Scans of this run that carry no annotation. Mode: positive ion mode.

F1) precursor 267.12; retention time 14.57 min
175.16	312
193.11	151
211.00	171
213.08	157
221.04	162
225.83	552
239.11	221
239.91	122
249.13	999
267.12	311

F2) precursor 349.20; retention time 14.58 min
149.04	67
233.04	109
235.20	72
273.19	300
275.13	61
279.05	116
290.32	70
313.12	230
331.14	999
349.24	62

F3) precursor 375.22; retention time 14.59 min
223.03	180
269.01	33
293.20	158
311.07	116
329.09	55
339.18	111
356.20	36
357.16	999
363.21	36
366.40	37

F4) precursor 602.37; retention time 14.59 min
215.22	514
392.35	117
479.11	121
523.86	105
567.05	196
567.83	409
568.42	999
577.36	115
585.19	631
586.08	724

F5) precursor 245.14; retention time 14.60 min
110.96	405
111.96	276
129.10	205
129.99	145
168.97	289
169.97	870
187.05	637
188.06	999
204.72	147
228.00	708

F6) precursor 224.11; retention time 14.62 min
163.92	92
164.44	132
165.00	999
169.49	100
178.04	346
182.83	659
203.14	86
206.37	104
207.07	157
224.10	282

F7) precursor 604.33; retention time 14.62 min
468.39	55
486.13	906
532.18	52
550.30	95
568.21	676
569.48	72
574.08	49
586.22	999
587.12	99
595.41	37

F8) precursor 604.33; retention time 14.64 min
267.27	44
284.04	46
469.33	48
486.28	217
487.17	561
551.13	65
568.08	59
569.12	532
587.11	999
587.98	78

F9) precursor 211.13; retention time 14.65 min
149.07	134
167.14	100
169.07	201
170.03	167
175.06	311
183.09	146
190.05	111
193.06	999
202.11	165
210.99	107

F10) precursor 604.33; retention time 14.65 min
239.31	110
487.41	171
488.08	230
490.51	104
530.16	156
556.03	280
570.21	130
574.34	480
587.19	388
588.23	999

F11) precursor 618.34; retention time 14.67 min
485.25	38
502.28	132
503.19	334
547.36	35
565.16	94
582.25	45
582.81	37
583.36	262
600.26	209
601.18	999

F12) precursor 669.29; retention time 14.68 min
343.29	94
413.94	333
465.13	168
482.40	150
601.25	170
615.08	147
622.59	185
623.13	586
633.31	999
651.22	310

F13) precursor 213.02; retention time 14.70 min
87.84	140
163.14	158
166.78	999
170.07	101
172.02	163
185.02	166
191.95	124
194.22	155
195.03	659
213.23	119

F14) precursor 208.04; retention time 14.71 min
149.02	859
166.01	390
166.99	999
178.91	149
180.09	493
185.04	228
187.08	153
190.00	708
190.99	395
208.15	295

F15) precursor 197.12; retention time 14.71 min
106.96	40
133.11	35
134.95	585
161.02	119
176.02	30
179.04	999

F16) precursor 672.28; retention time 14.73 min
352.91	248
566.21	166
569.25	500
593.48	719
612.84	305
618.48	418
627.25	999
635.00	423
637.11	579
655.18	632

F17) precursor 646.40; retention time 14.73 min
215.15	230
259.25	75
303.32	81
347.21	225
479.27	90
523.20	182
567.33	111
611.16	999
628.22	58
629.12	593

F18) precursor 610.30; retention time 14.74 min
293.24	105
357.23	85
375.21	284
393.29	121
474.21	483
492.05	999
556.23	67
574.13	630
592.01	859
610.21	58

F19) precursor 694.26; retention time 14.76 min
498.25	502
574.48	26
596.23	999
614.27	531
685.35	36

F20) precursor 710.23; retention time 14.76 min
456.42	189
554.26	478
596.24	378
612.39	999
618.17	279
630.49	304
655.59	261
674.10	443
692.23	206
693.24	459

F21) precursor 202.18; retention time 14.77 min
129.97	240
142.04	999
157.26	191
160.05	234
160.95	255
170.12	310
184.03	614
184.99	398
192.70	397
202.00	462

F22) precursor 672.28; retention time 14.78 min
392.22	569
502.56	427
570.77	586
574.15	534
592.33	999
620.22	520
626.13	421
636.37	466
653.25	492
655.07	648

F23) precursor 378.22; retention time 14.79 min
166.05	55
166.95	79
184.07	204
195.04	97
212.06	999
213.08	103
260.16	76
360.21	71
361.14	174
378.18	313

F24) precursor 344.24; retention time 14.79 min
210.96	418
237.30	472
251.05	413
273.17	999
290.87	399
291.42	338
298.95	315
308.17	325
308.96	545
326.18	715

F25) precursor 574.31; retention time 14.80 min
183.95	318
478.99	83
485.23	90
488.00	95
529.06	153
539.37	307
542.92	186
556.39	813
557.14	999
557.67	869

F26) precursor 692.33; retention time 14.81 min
439.26	218
496.41	135
524.30	393
594.42	211
604.43	126
615.53	215
656.28	838
657.29	241
667.47	204
674.09	999

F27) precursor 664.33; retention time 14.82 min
334.84	320
348.51	326
523.30	222
551.21	248
566.49	885
584.38	999
596.29	408
607.21	714
628.92	333
645.99	508

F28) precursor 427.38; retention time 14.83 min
129.01	225
146.87	73
251.07	67
268.96	999
286.59	85
287.10	169
321.27	50
380.71	52
391.20	113
409.10	212

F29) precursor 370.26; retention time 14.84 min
281.25	107
284.18	90
299.19	999
316.32	111
317.14	594
325.11	89
328.11	100
351.33	83
352.18	94
353.02	65

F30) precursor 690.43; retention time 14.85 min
215.09	239
259.11	104
391.35	132
435.32	152
479.04	77
523.21	115
567.43	100
655.22	999
672.94	456
673.48	85

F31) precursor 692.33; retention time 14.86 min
427.93	473
525.95	480
541.26	357
583.00	467
595.48	531
598.68	667
656.93	873
657.91	999
675.24	993
676.37	563

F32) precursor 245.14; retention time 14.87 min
100.94	64
110.94	479
122.96	40
124.99	87
128.92	171
169.00	715
187.02	999
199.13	33
227.09	592
245.13	50

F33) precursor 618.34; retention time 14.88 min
184.03	68
272.73	57
564.54	65
567.65	60
576.95	35
582.19	125
589.35	55
599.86	184
600.39	999
601.13	127

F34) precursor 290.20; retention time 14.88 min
227.00	248
227.70	234
232.09	271
233.99	183
245.19	999
246.25	163
248.64	471
258.38	228
272.08	806
273.19	654

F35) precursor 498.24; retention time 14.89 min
256.89	532
264.88	228
307.88	289
392.87	184
409.04	149
434.99	310
438.19	215
461.93	283
479.69	145
480.40	999

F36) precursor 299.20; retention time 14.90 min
185.31	76
197.14	135
199.15	97
211.08	88
221.01	92
237.19	79
239.07	168
253.19	276
263.14	551
281.19	999

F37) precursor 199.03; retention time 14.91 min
68.97	335
81.02	339
82.93	779
94.93	457
96.95	837
106.94	476
120.98	331
157.90	780
181.06	404
199.15	999

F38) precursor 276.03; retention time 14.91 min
173.29	205
215.14	233
216.02	398
230.87	135
234.90	999
253.00	150
255.04	218
258.05	199
267.18	186
276.20	614

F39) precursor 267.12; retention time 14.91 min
120.89	104
147.25	121
161.02	100
174.80	148
220.97	192
225.02	130
225.77	187
239.10	117
249.03	999
258.23	102

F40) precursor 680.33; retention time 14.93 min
379.02	310
438.76	386
484.36	932
582.24	667
595.38	326
598.52	345
600.36	691
648.15	709
662.06	999
671.30	287

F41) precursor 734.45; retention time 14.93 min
215.15	203
435.26	123
533.99	76
538.37	206
559.06	105
611.22	679
655.51	106
675.41	211
699.19	999
717.23	463

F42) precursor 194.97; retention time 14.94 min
57.94	36
132.99	39
134.99	238
135.96	36
138.07	52
148.98	72
152.97	54
153.82	999
177.02	158
195.04	57

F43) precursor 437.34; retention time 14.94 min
317.13	450
375.99	98
390.67	75
391.27	186
391.93	999
401.15	105
405.33	120
417.11	137
419.19	177
425.20	69

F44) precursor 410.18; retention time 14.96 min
245.21	999
311.45	618
313.08	418
347.17	863
365.25	413
368.99	451
391.82	466
392.35	996
393.36	450
400.91	661

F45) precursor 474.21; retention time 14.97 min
261.15	166
343.16	170
392.35	367
393.90	294
394.53	342
428.13	807
439.02	377
456.14	999
457.41	345
462.29	393

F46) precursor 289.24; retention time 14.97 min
189.05	84
215.03	84
218.90	75
232.97	173
247.08	133
247.82	116
253.32	91
257.14	70
271.18	999
283.63	80

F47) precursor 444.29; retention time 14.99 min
277.10	208
322.81	215
391.36	871
398.31	224
403.17	286
408.91	663
416.70	321
426.42	531
427.11	999
435.71	354

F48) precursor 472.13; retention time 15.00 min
183.19	175
281.16	247
373.17	260
391.16	549
419.27	267
427.10	244
431.04	999
435.27	330
454.60	283
463.29	207

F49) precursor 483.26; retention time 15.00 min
229.07	154
303.47	138
321.17	999
345.25	124
385.10	174
411.10	375
429.17	886
437.93	121
447.32	269
465.15	971

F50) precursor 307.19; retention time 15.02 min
108.99	307
126.93	80
137.09	72
151.01	58
179.01	99
195.15	69
233.08	96
271.18	211
289.13	999
290.02	101

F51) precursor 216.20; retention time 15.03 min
85.11	20
129.17	35
163.06	234
171.02	43
174.06	21
174.93	53
181.05	413
198.11	999
199.13	265
216.08	48

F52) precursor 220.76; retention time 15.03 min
118.76	231
176.95	672
178.92	245
192.10	246
193.20	240
200.30	238
202.06	277
203.01	999
204.07	814
205.12	232

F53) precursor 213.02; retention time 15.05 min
87.96	103
119.12	161
163.02	112
166.84	999
169.04	136
169.70	230
171.82	116
185.03	156
194.98	830
213.15	210

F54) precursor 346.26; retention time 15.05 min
155.08	102
173.09	154
213.00	371
257.10	128
275.18	510
292.66	194
293.27	842
311.04	999
326.55	138
328.30	242

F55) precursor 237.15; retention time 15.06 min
131.08	66
149.08	78
159.07	999
163.03	117
173.03	84
177.04	353
180.99	342
191.03	66
200.97	93
219.05	460

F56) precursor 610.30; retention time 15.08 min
437.40	60
455.12	132
474.20	674
492.08	602
550.94	79
555.84	67
556.38	70
574.15	999
575.25	66
592.02	952

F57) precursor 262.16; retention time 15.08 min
182.00	32
206.22	42
220.03	124
220.93	125
233.36	40
244.29	64
245.03	999
249.81	33
253.57	64
261.91	144

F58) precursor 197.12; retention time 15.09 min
107.08	29
133.03	28
135.01	584
151.07	25
154.93	42
155.88	69
161.13	142
169.17	52
176.50	48
179.07	999

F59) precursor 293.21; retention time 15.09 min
200.95	59
219.20	180
220.14	416
235.02	48
239.17	50
251.92	75
257.14	90
266.18	57
275.17	999
293.06	58

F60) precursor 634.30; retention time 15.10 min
319.20	49
399.25	51
417.24	96
458.57	49
500.33	333
518.04	443
580.10	78
598.03	531
612.38	54
616.11	999

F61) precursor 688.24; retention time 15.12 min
221.22	235
347.23	185
525.47	293
550.99	294
590.18	181
597.34	190
608.12	999
651.20	283
651.97	221
653.56	526

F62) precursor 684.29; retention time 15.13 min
308.20	438
341.28	416
429.08	719
455.50	999
488.18	396
494.28	333
602.82	541
647.24	538
648.21	356
665.16	487

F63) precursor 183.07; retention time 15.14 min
141.88	390
155.02	43
162.48	999
165.06	132
171.31	264
183.11	22

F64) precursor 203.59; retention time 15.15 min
121.02	243
129.14	203
159.25	408
162.01	186
171.14	185
175.20	255
182.14	186
182.81	176
185.09	999
194.29	190

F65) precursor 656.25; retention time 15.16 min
251.73	517
255.14	697
441.91	370
457.18	638
523.14	347
537.43	313
576.29	721
597.39	999
638.40	703
647.95	322

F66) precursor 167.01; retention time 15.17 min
121.02	24
125.83	999
136.99	399
139.02	94
146.08	24
148.95	81
166.93	334

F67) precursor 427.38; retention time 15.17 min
128.98	367
251.17	176
268.34	67
268.93	999
287.11	486
301.27	90
382.20	59
391.27	78
409.39	167
418.13	61

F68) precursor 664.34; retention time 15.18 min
455.17	254
552.18	270
584.40	283
590.20	245
605.18	394
608.07	240
610.20	273
636.94	338
645.61	619
646.68	999

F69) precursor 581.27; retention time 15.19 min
239.26	287
375.23	263
419.22	290
492.06	426
498.00	263
535.08	260
544.58	350
545.22	841
550.83	620
563.19	999

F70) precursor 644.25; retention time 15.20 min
428.18	497
453.34	244
466.29	349
483.97	431
497.26	238
576.95	615
586.20	318
609.08	234
626.07	999
637.04	377

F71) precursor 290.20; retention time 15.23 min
206.07	62
230.13	61
237.33	41
245.05	999
248.91	78
254.21	124
258.00	43
269.25	57
272.21	234
273.10	136

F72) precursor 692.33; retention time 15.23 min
496.39	355
546.68	406
594.58	999
604.37	107
623.20	254
635.34	222
638.29	409
648.96	122
668.74	191
674.46	324

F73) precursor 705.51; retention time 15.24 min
430.05	111
468.23	105
508.22	254
515.38	173
572.87	86
626.23	121
670.16	363
670.79	126
688.37	999
689.06	81

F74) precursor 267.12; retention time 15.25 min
99.97	121
133.13	130
185.14	292
207.31	105
225.08	645
225.84	285
230.81	299
235.19	82
249.14	999
267.06	375

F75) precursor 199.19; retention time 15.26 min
82.96	46
96.10	43
97.01	53
98.01	49
108.09	49
156.99	58
157.95	999
162.99	69
181.10	219
199.11	800

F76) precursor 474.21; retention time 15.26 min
257.30	353
277.59	473
353.19	481
355.48	447
395.09	999
411.22	382
439.14	880
456.20	395
457.83	526
465.24	574

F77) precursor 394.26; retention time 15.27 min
175.12	30
236.19	26
263.20	76
281.14	90
299.18	342
316.21	696
317.26	59
358.19	130
376.17	999
394.22	69

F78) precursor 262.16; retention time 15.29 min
199.08	24
216.92	132
220.95	24
245.04	224
246.05	999

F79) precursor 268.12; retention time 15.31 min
175.01	148
223.03	188
226.03	163
228.21	372
232.16	433
245.19	149
250.09	619
251.03	259
259.31	163
268.26	999

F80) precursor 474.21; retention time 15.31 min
351.11	394
359.13	268
394.21	230
415.07	269
429.13	346
436.62	240
455.24	561
456.18	999
456.88	526
464.90	398

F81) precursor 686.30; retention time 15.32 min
210.90	300
325.08	302
355.10	282
493.33	574
525.54	676
571.10	298
585.02	531
607.97	274
650.18	999
667.30	286

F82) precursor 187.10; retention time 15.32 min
82.99	27
84.87	23
87.87	29
100.91	118
110.93	999
114.83	27
124.90	42
128.94	386
145.82	74
168.93	275

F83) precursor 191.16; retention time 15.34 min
58.90	57
114.87	132
149.84	999
167.87	27
170.38	21
172.99	106

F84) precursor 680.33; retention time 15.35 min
287.42	389
433.23	282
581.26	304
582.24	999
600.22	318
613.41	260
643.69	427
654.80	352
661.98	343
662.81	767

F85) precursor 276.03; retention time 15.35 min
159.02	127
215.04	300
216.12	209
229.18	406
230.94	165
234.87	999
244.97	209
258.15	383
258.97	138
267.15	170

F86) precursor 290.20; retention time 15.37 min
231.21	447
245.12	370
246.01	545
247.28	206
249.23	283
255.41	227
263.18	447
270.53	235
272.42	229
273.10	999

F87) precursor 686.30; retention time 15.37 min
316.36	72
353.31	269
365.23	408
525.19	999
588.54	188
589.36	385
616.81	201
641.38	380
649.94	82
669.25	41

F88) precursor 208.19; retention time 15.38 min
136.02	999
149.03	66
162.03	102
163.96	147
166.12	49
166.80	159
179.98	549
186.96	56
191.05	162
208.22	101

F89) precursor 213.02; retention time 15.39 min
87.98	117
93.95	131
118.90	288
163.24	108
166.83	999
177.22	116
191.86	99
194.28	196
195.07	978
213.16	920

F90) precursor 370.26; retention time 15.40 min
197.39	54
281.34	41
299.22	756
316.14	201
317.09	999
327.15	35
328.13	131
328.95	35
352.11	37
352.93	129

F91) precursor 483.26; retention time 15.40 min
229.22	189
303.03	122
319.46	113
321.26	999
339.23	118
411.04	274
419.47	110
447.08	332
448.28	206
465.12	519

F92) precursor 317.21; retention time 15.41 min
188.09	57
206.20	85
229.17	59
254.30	109
262.28	62
282.12	225
297.62	57
300.19	999
301.27	124
309.06	78

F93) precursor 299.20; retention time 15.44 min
185.15	146
187.28	66
197.18	79
211.02	105
229.21	74
239.18	190
253.17	213
257.16	93
263.13	262
281.12	999

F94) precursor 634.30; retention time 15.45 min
398.98	35
461.27	61
479.25	47
500.31	342
518.20	226
580.19	82
598.03	229
612.29	35
615.39	57
616.18	999

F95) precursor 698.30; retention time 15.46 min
315.21	146
389.32	357
426.42	175
509.01	216
539.03	190
592.71	179
618.22	623
665.96	158
680.45	999
681.49	478

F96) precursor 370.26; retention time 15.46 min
111.01	239
128.99	950
147.07	431
236.11	259
241.00	381
258.94	999
290.01	262
300.05	439
318.12	521
352.93	546

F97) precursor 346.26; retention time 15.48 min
193.11	85
198.16	65
210.92	999
275.10	369
293.06	538
304.92	97
310.15	104
310.88	262
311.45	77
328.00	305

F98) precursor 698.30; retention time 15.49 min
364.98	497
399.03	245
411.38	634
593.08	653
595.50	421
637.10	375
638.29	999
680.62	144
681.33	43

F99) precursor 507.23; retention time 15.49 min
395.12	441
411.65	495
423.31	459
439.18	390
442.85	873
470.59	425
471.57	611
472.34	392
489.24	999
497.87	762

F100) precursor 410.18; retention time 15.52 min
184.88	547
201.90	628
236.88	216
291.11	213
293.00	205
311.99	889
365.31	277
392.00	999
393.02	387
410.25	200

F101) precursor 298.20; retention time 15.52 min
199.30	25
227.19	43
245.13	154
256.95	56
263.03	999
263.53	36
277.01	21
280.10	102
281.16	23
298.49	34

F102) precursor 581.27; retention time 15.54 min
176.98	435
275.09	276
419.99	270
437.26	263
516.80	265
519.34	476
540.20	503
545.06	633
562.20	399
563.15	999

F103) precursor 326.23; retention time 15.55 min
214.97	117
245.10	139
263.13	593
268.10	141
269.10	517
270.14	999
276.50	138
279.24	167
308.21	421
326.11	395

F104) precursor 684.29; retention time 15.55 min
303.48	241
305.01	209
319.00	450
429.03	496
451.26	516
554.78	228
562.82	263
604.12	294
665.35	999
684.55	417

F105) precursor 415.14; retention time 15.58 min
206.95	396
302.28	141
317.19	486
328.42	128
335.09	157
346.98	125
357.29	168
379.09	242
397.03	999
415.21	137

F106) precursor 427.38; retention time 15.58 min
128.95	326
200.18	56
269.02	999
286.98	463
347.29	54
383.74	73
390.76	103
409.04	206
410.03	96
418.51	97

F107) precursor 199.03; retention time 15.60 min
68.93	259
80.93	274
82.96	677
94.92	282
96.95	532
106.98	309
110.95	243
121.03	259
157.91	729
199.18	999

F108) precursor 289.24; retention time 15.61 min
181.20	85
183.06	91
229.01	217
230.20	98
231.11	554
233.09	117
247.88	238
253.00	227
271.12	999
272.07	102

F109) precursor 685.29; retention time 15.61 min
303.18	321
356.25	999
521.45	276
523.30	386
539.14	400
585.84	725
597.22	523
649.18	403
667.30	481
668.71	259

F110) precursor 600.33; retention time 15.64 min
184.01	533
240.01	79
359.26	66
446.87	80
502.30	339
564.24	400
569.12	71
582.24	999
583.32	137
590.69	218

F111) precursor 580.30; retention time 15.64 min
217.06	176
317.15	67
344.99	328
389.25	168
419.29	58
509.50	54
517.32	999
562.06	164
571.17	155
578.61	121

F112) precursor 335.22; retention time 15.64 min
205.06	98
211.31	83
223.26	80
239.03	83
253.44	81
281.16	241
289.08	121
299.03	435
317.11	999
325.63	92

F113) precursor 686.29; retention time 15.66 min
488.32	721
490.59	350
525.37	938
585.59	329
588.47	999
606.32	795
613.49	659
642.84	326
668.35	468
686.40	389

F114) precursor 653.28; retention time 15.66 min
217.23	306
522.79	185
554.40	150
581.28	141
606.50	828
607.22	238
617.01	305
617.86	440
629.50	192
635.24	999

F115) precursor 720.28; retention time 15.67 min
524.29	258
599.92	95
622.14	999
622.69	91
640.26	737
660.72	33
702.00	30
710.82	38

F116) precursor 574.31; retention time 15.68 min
306.58	83
348.37	98
422.82	87
487.24	88
515.44	183
534.45	156
538.18	292
539.14	90
556.31	999
557.21	312

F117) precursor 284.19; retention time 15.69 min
134.07	112
179.15	119
201.90	72
213.21	78
225.87	72
228.30	92
243.00	233
247.33	116
266.15	393
284.33	999

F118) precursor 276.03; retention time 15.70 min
196.09	118
215.21	159
216.19	245
233.39	82
234.94	999
255.20	137
258.07	127
259.08	129
260.49	128
276.08	165

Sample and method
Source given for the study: sea water
Acquired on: TSQ Vantage (Thermo Scientific)
Setting: coastal bay, surface water
Method: reverse phase LC, TSQ Vantage SRM, ESI
Material: surface seawater
Data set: MetaboLights MTBLS293 - GNPS Metabolites from surface seawater collected in Narragansett Bay
